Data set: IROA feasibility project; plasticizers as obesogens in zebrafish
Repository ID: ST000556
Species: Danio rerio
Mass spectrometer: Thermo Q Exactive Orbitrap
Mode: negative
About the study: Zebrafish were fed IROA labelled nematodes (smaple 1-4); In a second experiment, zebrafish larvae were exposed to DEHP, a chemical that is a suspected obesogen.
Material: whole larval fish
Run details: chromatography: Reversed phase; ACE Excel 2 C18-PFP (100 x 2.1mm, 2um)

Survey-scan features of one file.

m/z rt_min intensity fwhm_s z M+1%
243.196 12.23 7.2e4 2 1 16
93.008 12.24 3.5e4 13 - -
92.025 12.26 5.2e4 5 - -
283.191 12.26 5.1e4 6 1 24
435.296 12.26 2.7e4 2 1 28
91.029 12.27 2.4e4 29 - -
287.223 12.28 3.7e4 3 1 17
524.280 12.29 4.1e4 3 1 29
112.998 12.31 6.5e4 7 - -
355.177 12.32 2.6e4 3 1 21
343.213 12.33 4.5e4 3 1 21
435.296 12.34 1.3e5 2 1 23
425.267 12.34 3.3e4 3 1 25
313.239 12.35 3.4e4 5 1 24
307.156 12.36 2.4e4 2 - -
93.008 12.36 3.3e4 6 - -
197.963 12.37 4.9e4 62 - -
309.170 12.38 1.2e5 5 1 20
588.333 12.38 7.7e4 7 1 28
112.998 12.38 6.7e4 3 - -
500.277 12.38 1.6e5 3 1 30
431.182 12.40 2.4e4 2 1 27
92.025 12.42 5.3e4 2 1 4
277.180 12.42 5.5e4 2 1 22
287.223 12.42 3.7e4 3 1 22
112.998 12.43 6.4e4 3 - -
476.277 12.43 4.9e4 3 1 28
92.025 12.44 5.4e4 4 - -
231.931 12.44 2.3e4 210 1 13
341.232 12.45 5.1e4 3 1 24
93.008 12.45 3.1e4 3 - -
146.966 12.47 9.0e4 60 - -
285.206 12.48 6.8e4 4 1 18
564.331 12.49 5.8e4 6 1 30
271.191 12.50 7.7e4 2 1 18
377.159 12.51 2.6e4 2 1 23
333.134 12.51 2.1e4 3 - -
112.998 12.52 6.9e4 1 - -
92.025 12.52 5.2e4 3 - -
488.240 12.52 3.7e4 5 - -
315.254 12.53 3.1e4 3 1 20
297.152 12.54 3.1e4 9 - -
437.241 12.54 8.7e4 3 1 26
785.476 12.54 6.4e4 2 1 52
112.989 12.56 5.0e4 6 - -
586.314 12.59 3.7e4 3 1 33
92.025 12.59 5.0e4 1 1 5
307.115 12.61 9.1e4 3 1 18
195.139 12.61 4.9e4 2 1 17
324.106 12.62 3.5e4 2 1 14
92.025 12.62 4.8e4 2 - -
93.008 12.62 3.4e4 4 - -
255.197 12.63 1.5e5 4 1 18
112.989 12.64 5.1e4 3 - -
92.025 12.65 4.7e4 3 - -
301.097 12.65 3.0e4 3 1 19
171.139 12.66 8.7e4 3 1 10
90.999 12.66 2.6e4 58 - -
215.164 12.67 2.4e4 2 - -
379.175 12.68 2.9e4 2 1 18
333.169 12.68 2.2e4 2 1 23
96.960 12.70 3.4e4 106 - -
333.207 12.70 2.1e4 2 1 13
329.233 12.70 4.9e4 4 1 21
93.008 12.70 3.3e4 3 - -
297.152 12.71 3.1e4 5 1 24
315.254 12.72 1.5e5 3 1 21
588.333 12.72 2.5e4 5 - -
205.123 12.73 2.1e4 2 1 22
112.998 12.74 6.3e4 6 - -
93.008 12.75 3.4e4 11 - -
92.025 12.76 4.4e4 8 1 6
429.151 12.76 7.1e4 2 1 22
329.153 12.76 5.0e4 2 1 18
378.155 12.76 3.7e4 3 1 17
497.139 12.76 2.8e4 3 1 19
351.133 12.77 5.4e4 3 1 21
193.160 12.77 2.2e4 3 - -
383.241 12.79 3.3e4 3 1 27
112.989 12.79 5.7e4 12 - -
91.022 12.80 7.3e4 3 - -
349.055 12.80 4.2e4 3 1 30
316.075 12.80 2.1e4 3 - -
297.048 12.80 4.3e4 3 - -
359.083 12.80 3.3e4 3 1 28
183.139 12.82 2.2e4 3 - -
90.998 12.82 2.1e4 4 - -
91.030 12.83 2.4e4 20 - -
92.025 12.84 4.4e4 1 - -
335.051 12.85 6.3e4 3 1 17
309.175 12.87 1.2e5 3 1 15
90.998 12.89 2.4e4 4 - -
92.025 12.90 4.4e4 5 - -
249.149 12.91 7.8e4 3 1 22
112.998 12.92 6.1e4 2 - -
311.170 12.93 9.5e4 12 1 21
524.280 12.93 2.7e4 2 1 26
249.113 12.94 1.1e5 3 1 17
194.082 12.95 2.3e4 3 - -
263.166 12.95 1.2e5 3 1 18
383.241 12.96 1.6e5 3 1 21
351.230 12.96 3.4e4 3 1 21
451.230 12.96 3.1e4 2 1 29
90.999 12.97 2.4e4 14 - -
285.206 12.97 4.8e4 3 1 16
93.008 12.97 3.6e4 11 - -
363.144 12.99 2.3e4 2 1 13
353.199 13.00 7.7e4 3 1 20
92.025 13.00 4.7e4 11 1 4
243.196 13.02 4.3e4 3 1 20
327.253 13.02 2.1e4 3 1 13
612.330 13.03 5.5e4 3 1 33
397.225 13.07 4.1e4 3 1 25
112.998 13.09 6.2e4 2 - -
269.213 13.09 4.1e4 3 1 17
269.131 13.11 8.8e4 46 - -
421.227 13.11 4.2e4 2 1 22
233.155 13.11 4.1e4 3 1 15
313.239 13.11 3.6e4 3 1 21
441.253 13.11 2.2e4 2 1 25
93.008 13.13 3.3e4 4 - -
361.163 13.14 7.9e4 3 1 23
271.228 13.14 3.6e4 8 1 22
224.093 13.18 1.6e5 3 1 13
369.979 13.19 2.5e4 3 - -
266.104 13.20 2.9e4 3 1 15
223.134 13.20 2.6e4 3 1 10
92.928 13.20 2.1e4 35 - -
92.025 13.21 3.8e4 7 - -
311.170 13.22 1.0e5 5 - -
93.008 13.24 3.5e4 17 - -
312.172 13.24 2.0e4 5 - -
345.169 13.24 1.2e5 2 1 20
413.155 13.24 4.7e4 2 1 22
367.150 13.24 2.6e4 2 1 17
90.999 13.24 2.5e4 55 - -
239.068 13.27 6.0e4 2 1 15
92.025 13.27 3.7e4 5 - -
313.239 13.28 5.2e4 3 1 16
271.228 13.30 4.3e4 4 1 24
92.025 13.33 3.4e4 2 - -
112.998 13.37 6.4e4 7 1 3
271.228 13.39 3.1e4 3 1 20
325.185 13.43 1.1e5 13 1 22
325.238 13.43 2.7e4 4 1 24
92.025 13.44 4.0e4 4 - -
317.212 13.46 1.5e5 2 1 25
92.025 13.47 3.7e4 2 - -
140.986 13.48 7.7e4 333 - -
271.228 13.50 2.9e4 3 1 18
293.179 13.52 1.4e5 4 1 17
92.025 13.52 3.9e4 2 1 6
93.008 13.52 3.4e4 6 - -
112.989 13.53 5.2e4 6 - -
345.133 13.54 9.8e4 3 1 22
92.025 13.55 4.0e4 5 - -
221.154 13.56 2.5e4 3 1 17
224.141 13.56 2.3e4 2 - -
466.847 13.59 3.1e4 2 - -
464.849 13.59 3.0e4 2 - -
428.873 13.59 2.7e4 2 - -
474.881 13.60 3.0e4 2 - -
476.875 13.60 2.5e4 2 - -
318.904 13.60 2.3e4 2 - -
430.871 13.60 2.2e4 2 - -
229.009 13.62 2.2e4 3 - -
92.025 13.62 3.9e4 4 - -
271.229 13.63 2.9e4 3 - -
269.213 13.63 3.5e4 3 1 17
259.037 13.65 7.5e4 3 1 15
93.008 13.65 3.3e4 6 - -
208.098 13.67 2.2e4 3 - -
390.238 13.68 4.8e4 3 1 23
256.098 13.69 2.4e4 3 1 11
313.239 13.69 2.2e4 3 1 23
92.025 13.72 3.9e4 4 - -
93.008 13.73 3.2e4 4 - -
419.303 13.74 2.1e4 3 1 24
325.185 13.75 1.1e5 6 1 25
271.229 13.78 3.9e4 3 1 19
222.077 13.78 2.6e4 3 - -
93.008 13.81 3.4e4 9 - -
337.205 13.81 4.9e4 3 1 17
269.213 13.84 2.4e4 3 1 24
92.025 13.85 4.1e4 12 - -
167.038 13.89 6.2e4 3 - -
433.103 13.89 3.0e4 3 1 33
166.040 13.90 7.5e4 3 1 11
423.074 13.90 5.9e4 3 1 32
211.046 13.90 5.0e4 3 - -
387.099 13.90 2.8e4 2 - -
149.010 13.90 2.2e4 3 - -
243.196 13.91 2.2e4 3 1 22
297.244 13.91 9.5e4 3 1 21
313.239 13.91 2.5e4 3 1 26
339.199 13.92 5.4e4 15 1 24
233.155 13.93 3.7e4 3 1 24
381.232 13.93 3.6e4 3 1 19
269.212 13.93 2.1e4 3 1 23
271.228 13.96 3.9e4 3 1 18
